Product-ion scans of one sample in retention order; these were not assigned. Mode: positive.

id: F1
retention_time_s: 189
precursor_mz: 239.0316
97.0049: 2; 97.1358: 2;
97.9967: 2; 133.0858: 4;
173.1024: 2; 193.1231: 5;
198.2543: 2; 221.1178: 7;
221.1556: 4; 232.1089: 2;
239.0317: 100
END

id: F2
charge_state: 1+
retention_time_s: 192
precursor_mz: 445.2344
215.1000: 9; 289.0641: 20;
309.1384: 11; 329.2498: 8;
333.1194: 46; 347.3556: 16;
360.3147: 18; 375.2786: 11;
385.0530: 44; 387.1540: 28;
399.1809: 11; 400.4028: 8;
404.0881: 12; 407.0113: 8;
409.3374: 14; 413.2101: 10;
427.2886: 100; 428.3436: 42
END

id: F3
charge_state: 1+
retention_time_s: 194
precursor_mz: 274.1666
107.1335: 34; 123.1571: 16;
146.9990: 15; 172.0747: 25;
181.1021: 18; 192.0323: 14;
200.1635: 15; 208.1415: 17;
211.0727: 38; 215.0776: 27;
216.1019: 16; 228.0897: 24;
229.0922: 10; 238.2857: 28;
239.1451: 19; 255.2628: 28;
256.2279: 57; 257.0757: 100
END

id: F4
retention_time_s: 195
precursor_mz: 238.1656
75.0753: 44; 86.1167: 13;
88.0544: 27; 103.0556: 100;
136.0686: 22; 152.1382: 18;
157.2031: 34; 175.1700: 12;
178.1907: 62; 179.2333: 21;
181.2256: 16; 192.0871: 28;
196.1567: 17; 196.9648: 17;
202.2193: 20; 206.1571: 39;
220.2408: 88; 221.1085: 68
END

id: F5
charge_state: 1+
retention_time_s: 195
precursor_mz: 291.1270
185.0787: 8; 217.0066: 100;
235.1396: 24; 259.0962: 44;
273.1772: 17
END

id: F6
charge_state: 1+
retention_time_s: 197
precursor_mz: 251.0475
113.1345: 10; 123.1055: 68;
133.1160: 5; 147.1233: 7;
151.0960: 11; 175.0553: 10;
177.2215: 5; 181.1779: 47;
193.0947: 31; 197.1657: 4;
205.1687: 21; 207.2639: 7;
209.1638: 20; 215.0949: 39;
223.0912: 9; 233.2390: 100
END

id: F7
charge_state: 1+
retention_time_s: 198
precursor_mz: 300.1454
158.1513: 7; 189.1404: 4;
190.1032: 6; 194.0968: 35;
200.0368: 4; 217.8530: 5;
226.2019: 8; 232.2247: 5;
240.2038: 6; 242.1664: 9;
253.1983: 6; 255.2162: 11;
256.2788: 6; 265.2847: 9;
268.2409: 5; 281.3202: 18;
282.2207: 52; 283.1952: 100
END

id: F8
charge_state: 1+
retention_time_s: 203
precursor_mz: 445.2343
247.1736: 12; 289.1406: 21;
290.2246: 13; 295.1143: 12;
329.1350: 12; 333.1094: 16;
339.3045: 15; 360.1729: 17;
385.1121: 45; 387.2268: 41;
389.1903: 16; 399.0999: 13;
407.2118: 13; 409.2285: 30;
417.1291: 16; 427.1511: 100;
428.2362: 39; 436.8175: 17
END

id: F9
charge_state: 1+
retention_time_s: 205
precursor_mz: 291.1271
184.9310: 41; 216.9861: 82;
235.0354: 21; 259.0381: 100;
273.0489: 41
END

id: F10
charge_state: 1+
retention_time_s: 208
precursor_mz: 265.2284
72.0677: 35; 176.0829: 62;
177.0786: 23; 183.0450: 5;
192.0916: 100; 206.1689: 8;
220.1305: 39; 247.0905: 9
END

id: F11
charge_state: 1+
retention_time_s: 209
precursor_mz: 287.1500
148.9339: 8; 181.2025: 10;
191.1849: 7; 215.2252: 7;
216.9333: 7; 227.2780: 37;
229.2487: 19; 231.0294: 23;
233.2010: 11; 241.2318: 23;
243.2847: 7; 245.2176: 12;
251.1855: 29; 255.2661: 7;
256.2828: 6; 259.1604: 31;
269.1914: 100; 270.2818: 11
END

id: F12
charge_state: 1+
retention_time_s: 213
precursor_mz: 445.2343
251.2341: 19; 305.1074: 21;
315.1052: 19; 331.3654: 20;
333.1052: 100; 358.2384: 40;
359.1988: 28; 382.2375: 22;
384.4079: 26; 385.2933: 63;
386.3114: 19; 387.2964: 96;
401.2711: 23; 402.4790: 24;
404.3319: 22; 427.3531: 83;
428.1742: 20; 435.8570: 25
END

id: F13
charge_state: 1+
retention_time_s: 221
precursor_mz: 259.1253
158.0085: 13; 169.1490: 9;
171.0182: 9; 181.1536: 20;
185.1645: 18; 187.0145: 23;
197.1596: 19; 199.1337: 26;
201.0803: 9; 203.0159: 10;
205.1769: 10; 209.1256: 11;
213.1483: 100; 217.1503: 33;
230.2079: 13; 231.2189: 38;
241.2046: 99; 242.1802: 23
END

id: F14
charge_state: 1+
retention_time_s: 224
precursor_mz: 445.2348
310.0626: 12; 333.1454: 24;
339.0921: 14; 343.2171: 18;
351.3797: 21; 360.2581: 20;
382.4027: 18; 384.9046: 23;
385.8603: 17; 387.1609: 100;
399.3913: 31; 401.3288: 12;
403.9799: 19; 409.3063: 20;
413.5091: 16; 427.3096: 61;
428.3083: 35; 436.8037: 19
END

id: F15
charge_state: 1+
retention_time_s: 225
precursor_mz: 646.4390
171.0629: 25; 303.1692: 4;
628.4854: 11; 629.3728: 100
END

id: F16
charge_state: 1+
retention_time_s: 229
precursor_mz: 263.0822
111.1158: 5; 132.1528: 42;
137.1343: 5; 147.0764: 8;
149.1696: 6; 151.1752: 11;
153.0526: 10; 163.2014: 21;
165.0753: 7; 175.0621: 12;
177.2252: 6; 203.1481: 26;
207.1180: 6; 217.2106: 33;
221.1429: 9; 227.1213: 13;
245.2495: 100; 246.1652: 9
END

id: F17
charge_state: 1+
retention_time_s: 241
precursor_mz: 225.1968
100.1313: 100; 105.1332: 4;
165.1088: 7; 179.1393: 16;
189.1960: 5; 207.1741: 23;
209.0488: 4
END

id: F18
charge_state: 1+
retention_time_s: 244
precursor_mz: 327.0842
116.0442: 100; 176.1139: 8;
185.1293: 16; 193.9513: 82;
251.1061: 7; 267.2359: 15;
309.3030: 14
END

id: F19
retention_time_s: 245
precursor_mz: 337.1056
123.1220: 11; 135.1182: 8;
204.0167: 28; 228.8401: 7;
238.0694: 16; 245.2455: 7;
253.1689: 30; 259.2428: 10;
276.1493: 8; 277.2768: 12;
278.9331: 23; 281.1620: 8;
291.1811: 19; 293.2341: 12;
295.2986: 39; 301.2724: 26;
319.1896: 100; 320.1137: 30
END

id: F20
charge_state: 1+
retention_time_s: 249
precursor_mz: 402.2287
201.1086: 15; 221.0758: 16;
232.2018: 8; 235.0573: 13;
270.3101: 18; 296.1756: 19;
302.1750: 8; 314.1366: 9;
322.3107: 15; 342.1284: 23;
343.1232: 11; 344.1963: 59;
358.1916: 11; 361.0643: 8;
370.3164: 15; 383.4640: 23;
384.2618: 92; 385.2847: 100
END

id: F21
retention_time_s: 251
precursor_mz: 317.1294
105.1011: 12; 149.0693: 18;
150.1888: 11; 151.0509: 9;
188.1223: 13; 188.9854: 12;
213.1167: 10; 215.1752: 8;
229.2396: 14; 235.1923: 14;
239.2104: 17; 253.2646: 18;
259.0451: 20; 270.3323: 16;
271.1478: 100; 281.1658: 30;
289.2527: 22; 299.1707: 74
END

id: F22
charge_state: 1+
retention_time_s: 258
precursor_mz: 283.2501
114.1370: 6; 116.0009: 28;
133.0619: 5; 149.1555: 4;
176.9911: 5; 199.1425: 5;
223.1294: 4; 227.2680: 10;
247.1447: 6; 248.2879: 56;
251.2170: 13; 265.1573: 43;
266.2117: 100
END

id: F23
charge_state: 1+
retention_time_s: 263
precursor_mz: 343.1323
132.0382: 6; 174.1819: 8;
175.0856: 4; 211.1769: 10;
223.1643: 4; 229.1805: 7;
240.1990: 100; 243.1116: 17;
268.0765: 9; 282.2596: 8;
283.2755: 10; 285.1301: 14;
297.1594: 8; 298.1425: 9;
301.1364: 7; 307.3395: 6;
325.2323: 43; 326.3067: 5
END

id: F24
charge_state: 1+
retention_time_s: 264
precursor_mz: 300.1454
93.0212: 1; 102.0919: 1;
110.9923: 1; 115.1329: 1;
120.8679: 1; 123.1174: 2;
140.1441: 1; 153.8980: 1;
216.1248: 2; 224.0027: 1;
236.2215: 1; 254.1993: 1;
271.0881: 1; 300.1455: 100
END

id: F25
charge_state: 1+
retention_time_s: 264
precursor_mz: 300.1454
102.0629: 15; 123.1502: 11;
169.0454: 8; 193.2083: 41;
200.1753: 7; 216.2033: 37;
217.0441: 13; 217.9880: 10;
220.2335: 10; 224.9148: 10;
227.0896: 11; 234.2499: 52;
240.0743: 14; 253.2749: 22;
254.2779: 45; 258.0139: 21;
282.1471: 100; 283.1268: 80
END

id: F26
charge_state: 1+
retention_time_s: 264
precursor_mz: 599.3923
159.0031: 5; 184.2227: 17;
216.0822: 75; 242.2239: 7;
298.1689: 87; 302.1780: 31;
385.2619: 83; 416.2396: 53;
467.3730: 100; 468.1139: 4;
487.4955: 7; 499.3492: 16;
538.3963: 8; 581.6553: 6
END

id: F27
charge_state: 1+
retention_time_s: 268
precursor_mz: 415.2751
117.0271: 100; 119.0378: 6;
299.0598: 9; 315.2405: 6;
327.1559: 9; 355.3333: 12;
356.4222: 14; 357.1640: 73;
379.1258: 12; 387.2789: 4;
397.2481: 19; 398.3256: 11
END

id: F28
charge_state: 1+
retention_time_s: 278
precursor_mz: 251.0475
119.1158: 12; 123.1250: 32;
133.1133: 11; 147.0980: 6;
155.0875: 8; 163.1612: 8;
167.2025: 9; 175.1829: 9;
177.1339: 36; 187.1237: 16;
191.1663: 17; 193.1629: 18;
195.1521: 15; 205.1125: 37;
208.9839: 10; 215.2628: 17;
223.1017: 7; 233.2711: 100
END

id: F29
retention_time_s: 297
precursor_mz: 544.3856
227.1613: 20; 526.6044: 5;
527.4128: 6; 533.0711: 100;
534.4094: 5; 535.5033: 7
END

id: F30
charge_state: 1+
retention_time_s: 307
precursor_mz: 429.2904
117.0589: 100; 370.1447: 14;
371.1288: 41
END

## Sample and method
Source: Homo sapiens
Mass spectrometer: LTQ Orbitrap Velos
Sample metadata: treatment: mock infection; material: cells; strain: HEK293T-ACE2
Title: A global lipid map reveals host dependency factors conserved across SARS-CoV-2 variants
